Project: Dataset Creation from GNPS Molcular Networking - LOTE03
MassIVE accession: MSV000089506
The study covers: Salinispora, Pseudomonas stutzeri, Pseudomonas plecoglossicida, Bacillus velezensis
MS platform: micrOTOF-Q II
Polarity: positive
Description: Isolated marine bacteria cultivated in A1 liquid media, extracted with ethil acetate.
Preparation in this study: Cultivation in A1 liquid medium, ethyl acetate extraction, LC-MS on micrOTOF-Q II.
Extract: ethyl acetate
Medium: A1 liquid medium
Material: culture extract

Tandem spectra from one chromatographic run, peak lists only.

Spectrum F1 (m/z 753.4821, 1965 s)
m/z,Relative
277.704,85
311.325,208
341.350,90
369.360,99
668.915,94
697.506,117
698.609,103
750.564,278
751.532,269
753.490,1000

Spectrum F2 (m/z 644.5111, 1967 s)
m/z,Relative
351.297,71
403.233,240
404.235,55
515.358,1000
516.364,302
517.364,49
627.480,296
628.486,161
629.491,39
644.508,808

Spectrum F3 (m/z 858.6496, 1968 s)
m/z,Relative
109.092,249
117.087,203
299.190,207
309.031,224
339.317,181
485.277,308
602.628,194
841.628,287
842.639,1000
843.614,354

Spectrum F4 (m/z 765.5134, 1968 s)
m/z,Relative
283.167,46
311.309,65
321.728,93
327.374,63
341.334,79
373.258,55
515.364,85
567.384,55
627.480,52
765.505,1000

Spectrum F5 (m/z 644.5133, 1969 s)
m/z,Relative
121.061,62
351.305,38
403.232,287
404.236,53
515.358,1000
516.362,299
517.361,54
627.482,336
628.483,151
644.510,867

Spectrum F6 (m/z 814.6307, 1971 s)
m/z,Relative
109.096,52
339.323,64
353.219,25
383.360,53
384.366,32
441.271,33
797.600,221
798.603,359
799.619,107
814.623,1000

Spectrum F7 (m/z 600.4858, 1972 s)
m/z,Relative
121.062,60
277.217,28
359.206,514
360.211,88
471.331,1000
472.336,295
473.337,56
583.454,155
584.455,64
600.484,272

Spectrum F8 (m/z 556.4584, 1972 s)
m/z,Relative
121.062,56
315.180,1000
316.184,133
317.181,25
427.305,937
428.307,225
429.306,43
539.430,57
540.422,20
556.455,151

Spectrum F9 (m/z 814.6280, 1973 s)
m/z,Relative
133.086,43
339.326,57
353.221,38
383.343,43
397.238,34
548.348,29
797.591,222
798.592,171
799.613,82
814.624,1000

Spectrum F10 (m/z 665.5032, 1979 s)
m/z,Relative
115.065,420
117.088,402
291.222,899
341.320,657
342.349,580
349.255,692
407.298,438
465.328,598
662.498,1000
663.487,769

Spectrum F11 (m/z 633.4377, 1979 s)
m/z,Relative
101.060,26
325.220,27
429.280,26
492.266,25
573.362,26
590.219,26
617.449,46
631.467,54
631.610,39
633.439,1000

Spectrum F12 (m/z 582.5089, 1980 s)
m/z,Relative
117.074,396
280.284,414
283.246,1000
315.266,793
315.365,457
316.293,561
427.306,638
449.388,621
565.462,526
567.456,655

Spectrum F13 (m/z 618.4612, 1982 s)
m/z,Relative
271.255,104
309.249,64
429.272,77
440.341,66
581.384,73
599.486,66
615.466,90
616.452,115
616.537,140
618.456,1000

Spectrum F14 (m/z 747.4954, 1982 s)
m/z,Relative
106.078,60
311.363,63
313.334,70
340.263,69
349.275,77
547.365,94
729.545,65
744.534,99
745.578,99
747.494,1000

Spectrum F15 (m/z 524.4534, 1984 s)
m/z,Relative
283.174,540
284.179,65
313.306,169
314.306,74
327.197,63
357.330,119
463.399,61
507.422,1000
508.422,345
509.421,118

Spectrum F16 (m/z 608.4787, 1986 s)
m/z,Relative
309.275,1000
310.283,278
311.286,173
353.203,143
357.334,192
371.231,135
595.470,473
606.445,176
606.596,219
608.483,408

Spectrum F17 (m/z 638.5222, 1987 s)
m/z,Relative
327.197,42
339.322,178
371.228,255
372.230,59
383.353,113
533.450,51
621.492,1000
622.496,425
623.499,69
638.521,708

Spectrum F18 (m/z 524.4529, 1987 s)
m/z,Relative
133.086,78
283.175,401
284.179,57
313.311,156
327.209,49
357.334,70
507.422,1000
508.429,294
509.422,83
524.450,70

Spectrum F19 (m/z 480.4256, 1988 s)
m/z,Relative
133.085,105
313.297,72
314.317,36
357.336,57
358.336,38
463.396,1000
464.396,328
465.396,73
478.150,31
478.425,38

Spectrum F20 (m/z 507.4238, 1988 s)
m/z,Relative
283.193,304
295.334,281
352.199,281
371.302,318
376.304,267
452.398,274
463.412,1000
504.460,407
505.330,570
505.477,333

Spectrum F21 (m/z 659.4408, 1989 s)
m/z,Relative
135.139,35
341.339,68
441.247,39
459.280,207
460.286,86
641.467,180
642.462,44
656.548,39
657.483,46
659.448,1000

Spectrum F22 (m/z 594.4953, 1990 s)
m/z,Relative
327.202,444
328.213,45
339.325,180
340.325,68
383.357,82
384.361,59
577.464,1000
578.470,343
579.472,71
594.498,266

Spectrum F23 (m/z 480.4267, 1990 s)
m/z,Relative
133.090,49
313.309,124
314.311,62
357.346,33
419.376,53
463.397,1000
464.401,218
465.423,49
478.430,58
480.422,46

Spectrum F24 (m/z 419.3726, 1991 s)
m/z,Relative
262.141,477
274.145,600
277.278,462
282.214,800
295.216,677
305.219,431
306.300,692
339.136,661
360.259,415
365.282,1000

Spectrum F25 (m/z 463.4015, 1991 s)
m/z,Relative
109.090,429
277.217,551
283.251,1000
284.247,500
364.260,521
375.345,439
390.306,439
404.275,429
406.350,418
461.415,592

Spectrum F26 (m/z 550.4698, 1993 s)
m/z,Relative
283.176,408
284.180,71
298.345,194
299.355,65
339.330,153
383.346,94
489.410,57
533.435,1000
534.442,319
535.442,66

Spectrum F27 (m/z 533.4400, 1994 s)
m/z,Relative
109.064,441
185.182,430
321.263,473
365.152,570
472.127,409
474.418,484
489.418,731
517.413,656
530.484,549
531.404,1000

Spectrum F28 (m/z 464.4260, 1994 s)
m/z,Relative
161.105,427
278.214,584
280.233,427
294.217,539
329.218,416
333.197,326
341.197,303
414.296,371
449.318,438
462.403,1000

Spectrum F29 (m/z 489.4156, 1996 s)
m/z,Relative
117.052,536
360.288,488
419.340,381
427.222,452
431.292,393
438.495,428
445.397,702
474.340,1000
486.370,440
487.338,846

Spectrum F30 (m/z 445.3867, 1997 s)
m/z,Relative
291.190,199
306.114,286
353.105,224
360.256,211
361.285,311
397.375,242
410.388,199
429.359,304
442.366,248
443.327,1000

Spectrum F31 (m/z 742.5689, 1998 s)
m/z,Relative
300.295,84
309.262,105
311.288,1000
312.294,243
313.302,95
314.331,85
727.558,118
729.512,95
740.578,194
742.567,718

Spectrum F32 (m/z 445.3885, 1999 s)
m/z,Relative
185.857,174
291.204,202
313.323,413
318.268,339
358.174,284
372.264,275
381.303,239
429.350,376
443.205,174
443.335,1000

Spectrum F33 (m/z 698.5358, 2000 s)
m/z,Relative
99.041,99
282.265,58
309.252,64
310.308,55
311.288,1000
312.302,280
443.387,54
680.650,69
681.518,209
685.633,67

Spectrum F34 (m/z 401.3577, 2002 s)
m/z,Relative
263.280,53
281.208,62
295.224,79
312.300,62
363.942,57
364.355,1000
365.362,326
366.372,42
378.326,30
399.423,45

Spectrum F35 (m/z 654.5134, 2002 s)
m/z,Relative
108.073,33
309.274,79
311.296,1000
312.303,264
313.277,69
459.283,38
635.497,44
637.512,113
638.518,68
654.514,158

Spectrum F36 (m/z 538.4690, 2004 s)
m/z,Relative
285.313,240
327.204,516
329.304,1000
330.289,290
387.343,369
405.350,249
521.431,267
522.452,415
535.508,484
536.583,479

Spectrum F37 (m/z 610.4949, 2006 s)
m/z,Relative
283.278,17
309.276,25
311.294,1000
312.297,224
313.299,63
327.218,18
593.469,114
594.463,56
595.458,41
610.500,51

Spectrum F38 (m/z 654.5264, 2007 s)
m/z,Relative
309.269,68
310.288,46
311.296,1000
312.295,155
415.260,52
428.257,46
459.252,74
637.490,96
639.527,69
641.509,44

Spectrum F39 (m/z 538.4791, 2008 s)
m/z,Relative
285.298,213
327.198,620
327.324,250
329.301,1000
330.306,347
482.920,218
521.440,264
522.448,315
535.508,236
536.605,833

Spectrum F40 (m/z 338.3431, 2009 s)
m/z,Relative
102.089,13
256.261,112
257.263,28
338.342,1000

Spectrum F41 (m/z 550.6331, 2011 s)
m/z,Relative
283.173,14
296.336,18
298.343,173
299.342,26
471.910,5
533.442,26
534.433,7
547.767,7
548.500,24
550.625,1000

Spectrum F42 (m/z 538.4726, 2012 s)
m/z,Relative
327.220,202
329.304,1000
330.318,394
387.337,250
405.392,165
521.457,529
522.464,189
523.465,162
536.493,335
538.465,378

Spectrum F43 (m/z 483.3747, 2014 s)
m/z,Relative
108.048,183
120.038,124
177.128,127
282.126,139
283.165,554
314.219,161
337.221,124
463.415,135
467.496,154
481.355,1000

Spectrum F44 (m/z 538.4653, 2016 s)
m/z,Relative
276.135,146
285.304,200
327.188,439
329.305,1000
330.304,260
388.356,221
415.324,136
522.458,251
536.528,548
538.461,412

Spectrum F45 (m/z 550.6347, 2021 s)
m/z,Relative
296.349,50
297.330,42
298.346,1000
299.349,142
547.606,52
548.378,69
548.506,120

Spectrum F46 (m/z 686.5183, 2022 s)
m/z,Relative
277.213,69
283.301,49
299.050,47
301.267,119
320.231,46
431.068,50
503.316,59
665.516,51
684.548,96
686.516,1000

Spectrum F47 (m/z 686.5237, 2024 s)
m/z,Relative
333.262,246
355.075,269
377.358,258
429.065,273
445.222,356
446.239,223
503.334,242
557.366,239
667.545,663
684.566,1000

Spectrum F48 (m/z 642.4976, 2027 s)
m/z,Relative
315.285,145
401.215,126
403.223,68
459.290,116
513.296,80
554.502,70
602.890,70
623.519,147
640.517,222
642.488,1000

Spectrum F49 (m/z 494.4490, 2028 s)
m/z,Relative
283.176,967
283.252,764
286.217,406
299.293,488
343.325,382
451.313,349
461.237,349
476.435,406
477.419,382
492.415,1000

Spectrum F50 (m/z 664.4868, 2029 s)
m/z,Relative
283.277,808
307.110,459
311.304,760
327.073,651
341.340,603
383.140,1000
405.324,466
439.190,541
439.270,445
607.392,740

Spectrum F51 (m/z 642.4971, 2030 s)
m/z,Relative
309.268,99
315.291,83
316.207,83
387.345,85
397.267,80
459.269,223
627.440,94
639.440,98
640.571,228
642.500,1000

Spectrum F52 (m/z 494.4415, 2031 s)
m/z,Relative
285.264,309
295.250,136
329.121,182
396.267,157
408.313,161
419.302,136
419.406,140
449.349,242
491.466,169
492.445,1000

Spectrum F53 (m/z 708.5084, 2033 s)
m/z,Relative
383.137,125
439.201,454
440.198,88
495.267,208
607.393,127
608.393,88
663.454,1000
664.466,436
665.447,177
708.513,259

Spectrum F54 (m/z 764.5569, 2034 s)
m/z,Relative
101.065,644
102.123,1000
103.123,141
331.196,68
337.358,53
341.345,144
369.368,101
487.317,53
495.266,58
709.416,56

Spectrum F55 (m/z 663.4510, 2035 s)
m/z,Relative
311.289,97
327.074,475
383.146,315
384.158,90
439.217,285
495.289,95
551.313,251
607.391,635
608.387,270
663.448,1000

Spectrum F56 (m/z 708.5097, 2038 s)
m/z,Relative
383.148,411
384.132,162
439.201,720
440.206,145
495.270,576
496.280,131
607.390,117
663.456,1000
664.453,479
708.507,234

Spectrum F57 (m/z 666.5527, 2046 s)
m/z,Relative
298.813,271
327.071,1000
328.068,581
383.152,595
439.215,524
466.355,243
496.259,324
563.385,343
608.376,595
663.441,748

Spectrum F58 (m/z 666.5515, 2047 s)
m/z,Relative
289.247,570
327.087,816
361.285,711
383.118,509
384.142,859
551.325,528
552.326,792
607.391,840
608.385,785
664.449,1000

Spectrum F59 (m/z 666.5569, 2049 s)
m/z,Relative
145.132,533
289.235,1000
290.237,390
383.135,833
439.206,362
551.352,519
607.393,428
653.515,395
663.549,400
664.463,600

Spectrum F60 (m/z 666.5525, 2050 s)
m/z,Relative
145.122,1000
289.241,947
290.254,553
327.077,592
383.133,428
495.252,506
505.398,454
608.388,526
649.519,631
664.458,467
